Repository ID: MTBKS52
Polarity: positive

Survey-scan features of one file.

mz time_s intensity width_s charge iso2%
506.478 1065 1.9e1 4 - -
841.761 1065 1.6e1 2 - -
671.645 1065 1.5e1 7 - -
391.297 1065 1.4e1 5 - -
536.527 1066 3.6e1 4 - -
566.890 1066 3.4e1 3 - -
560.527 1066 3.3e1 4 - -
657.614 1066 2.2e1 5 - -
551.545 1067 3.9e1 3 - -
558.510 1067 2.0e1 5 - -
147.990 1067 1.6e1 4 - -
224.998 1070 4.3e1 4 - -
179.001 1070 2.8e1 5 - -
520.735 1070 2.7e1 7 - -
126.967 1071 3.1e1 3 - -
419.819 1071 1.8e1 4 - -
328.906 1071 3.6e1 4 - -
313.826 1072 3.6e1 4 - -
268.898 1072 1.7e1 4 - -
163.999 1073 3.0e1 9 - -
283.923 1073 1.9e1 3 - -
314.843 1073 1.7e1 4 - -
253.917 1073 3.5e1 4 - -
370.843 1073 2.7e1 5 - -
449.793 1073 1.5e1 3 - -
166.992 1073 1.0e1 4 - -
300.902 1075 3.9e1 4 - -
109.026 1075 2.4e1 9 - -
654.668 1075 6.1e0 5 - -
110.526 1075 4.1e1 11 - -
171.997 1076 3.8e1 8 - -
276.902 1076 2.7e1 2 - -
463.730 1076 1.5e1 6 - -
130.019 1076 1.1e1 3 - -
454.804 1076 1.1e1 4 - -
102.018 1077 8.4e0 4 - -
613.672 1077 4.1e0 6 - -
146.983 1077 2.8e1 7 - -
404.805 1077 2.3e1 5 - -
597.655 1077 1.5e1 5 - -
371.823 1077 1.1e1 5 - -
208.430 1077 7.1e0 3 - -
199.997 1078 1.4e1 5 - -
495.811 1078 1.1e1 5 - -
180.996 1078 2.9e1 3 - -
525.722 1078 2.1e1 6 - -
223.999 1078 2.0e1 3 - -
112.967 1079 3.9e1 7 - -
117.941 1079 2.1e1 4 - -
409.798 1079 1.9e1 4 - -
151.952 1079 1.4e1 5 - -
359.819 1079 1.0e1 5 - -
124.959 1079 7.1e0 5 - -
110.523 1079 3.5e1 10 - -
361.802 1079 2.1e1 7 - -
102.099 1079 1.4e1 6 - -
199.426 1079 4.1e0 5 - -
129.964 1080 1.7e1 3 - -
117.970 1080 1.4e1 7 - -
148.480 1080 1.2e1 2 - -
103.960 1080 1.0e1 8 - -
125.472 1080 9.1e0 5 - -
153.955 1080 1.7e1 2 - -
127.459 1080 1.3e1 3 - -
425.812 1080 1.2e1 3 - -
206.434 1080 1.1e1 6 - -
153.007 1081 2.2e1 4 - -
271.891 1081 1.5e1 7 - -
272.907 1081 9.1e0 7 - -
510.720 1081 9.1e0 4 - -
244.391 1081 7.1e0 5 - -
687.597 1081 7.1e0 2 - -
138.996 1082 2.7e1 3 - -
185.927 1082 1.5e1 8 - -
148.476 1082 1.2e1 3 - -
398.759 1082 9.1e0 5 - -
380.791 1082 6.9e0 5 - -
263.875 1082 4.0e1 5 - -
365.794 1082 1.7e1 5 - -
136.461 1082 9.3e0 4 - -
105.967 1082 8.1e0 8 - -
131.976 1083 2.2e1 13 - -
375.813 1083 1.1e1 5 - -
170.983 1083 6.1e0 3 - -
164.002 1083 6.0e0 5 - -
172.005 1083 2.7e1 6 - -
285.902 1083 2.4e1 5 - -
140.963 1083 2.2e1 5 - -
238.384 1083 1.8e1 9 - -
282.925 1083 9.7e0 5 - -
321.892 1083 6.3e0 4 - -
102.954 1083 5.3e0 8 - -
334.881 1084 1.7e1 2 - -
129.964 1084 1.5e1 5 - -
409.797 1084 1.3e1 5 - -
478.735 1084 1.2e1 3 - -
127.461 1084 1.1e1 8 - -
334.798 1084 1.1e1 6 - -
482.743 1084 1.0e1 5 - -
116.984 1084 4.1e0 3 - -
275.905 1084 3.5e1 3 - -
509.730 1084 3.4e1 7 - -
244.879 1084 2.8e1 12 - -
113.022 1084 6.1e0 5 - -
318.805 1085 4.1e1 17 - -
410.790 1085 1.4e1 5 - -
304.901 1086 3.3e1 7 - -
202.029 1086 8.6e0 5 - -
642.628 1086 6.1e0 6 - -
289.901 1087 1.3e1 6 - -
144.982 1087 2.7e1 5 - -
136.465 1087 8.1e0 5 - -
158.012 1087 7.5e0 4 - -
100.511 1088 2.5e1 8 - -
149.959 1088 2.4e1 8 - -
117.964 1088 2.2e1 7 - -
300.902 1088 1.5e1 7 - -
113.897 1088 3.7e0 4 - -
480.721 1088 2.4e1 6 - -
218.881 1088 1.2e1 5 - -
263.881 1089 3.1e1 9 - -
112.964 1089 2.3e1 3 - -
293.864 1089 1.9e1 6 - -
494.728 1089 7.6e0 4 - -
147.971 1089 2.1e1 6 - -
172.001 1089 1.8e1 2 - -
169.981 1090 1.3e1 3 - -
141.003 1090 1.1e1 4 - -
131.938 1090 1.2e1 6 - -
165.451 1090 1.0e1 6 - -
125.968 1091 1.1e1 5 - -
264.881 1091 8.5e0 4 - -
153.002 1091 4.7e0 4 - -
145.933 1092 2.2e1 6 - -
361.801 1092 1.0e1 3 - -
145.965 1092 2.3e1 3 - -
235.883 1093 9.1e0 2 - -
262.871 1093 2.0e1 6 - -
223.995 1093 7.1e0 3 - -
193.931 1094 2.3e1 17 - -
318.809 1094 1.9e1 4 - -
483.736 1094 6.1e0 4 - -
434.757 1094 4.1e0 6 - -
117.942 1094 1.7e1 7 - -
129.013 1095 4.1e0 3 - -
137.969 1095 8.1e0 5 - -
127.972 1096 1.5e1 3 - -
143.965 1096 4.2e1 11 - -
398.763 1096 5.1e0 6 - -
102.098 1097 1.1e1 8 - -
247.869 1097 1.0e1 3 - -
156.972 1097 7.9e0 4 - -
114.078 1097 4.1e0 3 - -
303.900 1097 2.0e1 5 - -
165.446 1097 5.1e0 6 - -
102.094 1098 1.5e1 10 - -
101.017 1098 3.0e0 5 - -
143.969 1098 3.7e1 3 - -
117.938 1098 1.7e1 6 - -
420.805 1098 7.1e0 5 - -
143.035 1098 4.1e0 5 - -
412.777 1099 7.1e0 4 - -
108.962 1099 6.1e0 7 - -
107.075 1099 4.1e0 4 - -
263.872 1100 2.3e1 4 - -
108.968 1100 1.0e1 8 - -
100.514 1100 9.1e0 5 - -
129.967 1100 8.1e0 3 - -
142.759 1100 5.1e0 4 - -
130.011 1100 4.1e0 4 - -
185.993 1101 2.5e1 6 - -
112.967 1101 1.7e1 14 - -
103.960 1101 7.1e0 9 - -
135.948 1102 1.3e1 2 - -
105.972 1102 8.5e0 3 - -
492.720 1102 5.1e0 4 - -
263.877 1103 2.5e1 3 - -
114.072 1103 4.1e0 3 - -
338.858 1104 1.2e1 4 - -
202.027 1104 8.1e0 4 - -
100.940 1104 1.5e1 9 - -
147.955 1104 6.1e0 5 - -
159.972 1105 3.0e1 4 - -
259.904 1105 1.5e1 6 - -
108.969 1105 6.1e0 2 - -
218.874 1105 5.1e0 3 - -
186.966 1106 3.3e1 5 - -
111.975 1107 2.2e1 9 - -
184.002 1107 6.1e0 5 - -
102.099 1108 1.4e1 7 - -
140.962 1108 1.1e1 8 - -
111.026 1108 1.0e1 3 - -
298.859 1108 4.1e0 4 - -
277.916 1108 1.2e1 3 - -
408.794 1109 2.3e1 3 - -
241.891 1109 1.5e1 5 - -
303.896 1109 1.3e1 7 - -
161.975 1109 4.1e0 6 - -
160.998 1111 2.1e1 6 - -
287.901 1111 1.5e1 3 - -
410.801 1111 4.1e0 6 - -
131.979 1112 7.1e0 4 - -
159.976 1112 2.4e1 8 - -
130.011 1112 6.1e0 5 - -
114.974 1113 1.9e1 9 - -
100.510 1113 4.1e0 5 - -
101.970 1114 5.1e0 5 - -
142.969 1115 4.3e1 14 - -
140.970 1115 1.0e1 5 - -
261.872 1115 4.1e0 5 - -
159.971 1116 2.2e1 8 - -
147.952 1116 5.1e0 5 - -
100.940 1116 2.0e1 6 - -
235.880 1116 8.2e0 4 - -
406.807 1116 5.1e0 2 - -
193.930 1117 1.6e1 6 - -
146.942 1117 1.3e1 7 - -
158.013 1117 6.1e0 5 - -
125.969 1117 5.1e0 5 - -
154.972 1117 9.7e0 7 - -
187.978 1117 5.1e0 2 - -
128.029 1118 5.1e0 7 - -
264.887 1118 5.1e0 4 - -
156.977 1118 6.1e0 4 - -
102.095 1119 2.4e1 5 - -
160.993 1119 2.2e1 5 - -
136.955 1119 5.1e0 4 - -
130.974 1119 3.6e1 14 - -
185.994 1119 1.6e1 7 - -
107.071 1119 6.1e0 4 - -
201.011 1120 1.2e1 3 - -
248.877 1121 6.1e0 4 - -
155.008 1121 3.7e1 7 - -
236.955 1121 8.1e0 3 - -
149.957 1122 1.0e1 3 - -
111.980 1123 9.1e0 6 - -
159.976 1123 2.6e1 6 - -
410.779 1123 7.1e0 4 - -
156.027 1123 7.1e0 7 - -
145.967 1124 2.0e1 13 - -
202.018 1124 4.1e0 5 - -
201.017 1125 1.6e1 4 - -
145.934 1125 2.6e1 4 - -
107.956 1125 1.4e1 6 - -
193.931 1125 9.1e0 5 - -
111.970 1126 7.1e0 4 - -
174.048 1126 4.1e0 4 - -
103.961 1126 4.1e0 3 - -
128.047 1127 3.0e0 4 - -
258.891 1127 2.6e1 4 - -
149.044 1128 4.1e0 5 - -
107.960 1128 1.0e1 5 - -
135.952 1129 3.2e1 26 - -
112.960 1129 5.4e0 4 - -
146.942 1129 2.1e1 5 - -
258.897 1130 2.4e1 9 - -
125.970 1131 5.1e0 3 - -
137.974 1131 5.1e0 5 - -
100.936 1131 1.6e1 17 - -
297.087 1131 4.1e0 6 - -
102.951 1132 6.1e0 5 - -
412.766 1132 6.1e0 4 - -
143.967 1132 3.9e1 2 - -
160.994 1132 2.1e1 6 - -
202.021 1132 7.0e0 2 - -
140.963 1133 7.1e0 6 - -
130.977 1134 2.5e1 4 - -
178.016 1134 5.3e0 3 - -
107.072 1134 4.1e0 10 - -
201.016 1134 1.5e1 8 - -
145.937 1136 3.0e1 6 - -
186.969 1136 2.0e1 4 - -
133.952 1136 5.1e0 3 - -
105.964 1136 4.1e0 6 - -
125.972 1136 3.0e0 4 - -
139.973 1137 2.2e1 5 - -
111.976 1137 7.1e0 7 - -
114.972 1137 1.7e1 5 - -
130.968 1138 1.7e1 4 - -
156.015 1138 5.1e0 3 - -
246.873 1139 1.2e1 6 - -
112.964 1139 7.2e0 3 - -
100.935 1140 1.6e1 5 - -
143.963 1141 3.4e1 8 - -
128.956 1141 2.4e1 4 - -
102.094 1141 2.0e1 7 - -
182.977 1141 9.1e0 6 - -
101.971 1141 4.1e0 4 - -
107.074 1141 6.1e0 5 - -
159.981 1142 1.5e1 3 - -
146.946 1143 1.6e1 7 - -
163.947 1143 1.3e1 8 - -
145.932 1144 2.3e1 5 - -
185.995 1144 1.5e1 4 - -
114.967 1144 1.5e1 2 - -
121.122 1144 4.1e0 3 - -
179.078 1145 6.1e0 4 - -
102.951 1145 6.1e0 5 - -
130.972 1146 2.2e1 14 - -
155.009 1147 2.5e1 13 - -
105.967 1147 5.1e0 4 - -
160.997 1147 2.4e1 3 - -
220.046 1147 1.2e1 8 - -
125.972 1148 3.0e0 5 - -
139.969 1149 2.5e1 6 - -
142.971 1149 2.6e1 5 - -
145.940 1150 3.3e1 5 - -
143.965 1151 3.1e1 10 - -
100.939 1151 1.1e1 6 - -
101.970 1151 5.6e0 8 - -
135.952 1151 3.9e1 24 - -
174.043 1152 6.1e0 4 - -
275.899 1152 4.1e0 5 - -
107.956 1153 1.7e1 11 - -
263.879 1154 1.1e1 7 - -
112.963 1154 6.8e0 6 - -
144.965 1155 1.1e1 5 - -
114.962 1155 6.1e0 4 - -
241.899 1156 1.1e1 5 - -
114.976 1158 1.6e1 5 - -
107.962 1158 1.0e1 5 - -
155.008 1158 2.4e1 3 - -
412.777 1158 4.1e0 4 - -
408.793 1160 1.0e1 5 - -
149.958 1160 7.1e0 5 - -
182.973 1160 1.4e1 5 - -
128.957 1161 1.9e1 3 - -
160.998 1161 1.8e1 6 - -
139.966 1161 1.8e1 4 - -
185.993 1161 1.2e1 5 - -
101.972 1161 6.1e0 7 - -
145.934 1161 3.3e1 11 - -
102.098 1164 1.3e1 2 - -
139.033 1164 4.1e0 3 - -
146.949 1165 1.4e1 6 - -
142.971 1166 2.0e1 5 - -
160.993 1166 1.5e1 4 - -
